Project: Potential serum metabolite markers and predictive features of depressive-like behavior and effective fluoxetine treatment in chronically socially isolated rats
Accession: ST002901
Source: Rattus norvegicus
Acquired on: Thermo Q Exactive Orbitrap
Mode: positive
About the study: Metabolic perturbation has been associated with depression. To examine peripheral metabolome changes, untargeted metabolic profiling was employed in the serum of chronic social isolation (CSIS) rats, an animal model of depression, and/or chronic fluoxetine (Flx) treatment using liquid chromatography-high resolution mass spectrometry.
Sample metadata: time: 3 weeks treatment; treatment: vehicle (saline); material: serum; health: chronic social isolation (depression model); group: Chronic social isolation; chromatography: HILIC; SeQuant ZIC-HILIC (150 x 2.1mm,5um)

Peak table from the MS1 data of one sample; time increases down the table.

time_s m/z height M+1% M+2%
372 176.113 2.6e4 - -
372 136.075 2.0e4 - -
375 176.128 8.1e5 - -
375 150.091 5.0e5 - -
375 113.107 3.7e5 - -
375 235.107 2.9e5 - -
375 156.138 2.9e5 - -
375 174.149 1.5e5 - -
375 290.123 1.3e5 - -
375 234.067 1.3e5 - -
375 368.351 8.6e4 - -
375 330.263 8.2e4 - -
375 168.057 5.7e4 - -
375 155.118 4.7e4 - -
375 142.073 3.9e4 - -
375 83.041 3.5e4 - -
375 220.081 3.5e4 - -
375 205.036 3.1e4 - -
375 416.211 2.8e4 - -
375 876.555 2.8e4 - -
375 227.083 2.8e4 - -
375 180.138 2.0e4 - -
378 110.020 3.4e5 - -
378 269.095 2.7e5 - -
378 329.315 1.8e5 - -
378 340.247 8.4e4 - -
378 373.109 8.3e4 - -
378 256.073 8.2e4 - -
378 328.247 6.4e4 - -
378 302.304 4.8e4 - -
378 201.991 4.7e4 - -
378 590.197 4.4e4 - -
378 85.039 4.3e4 - -
378 740.518 4.2e4 - -
378 742.534 3.7e4 - -
378 169.977 3.2e4 - -
378 143.118 3.0e4 - -
378 186.981 2.8e4 - -
378 131.162 2.8e4 - -
378 176.037 2.8e4 - -
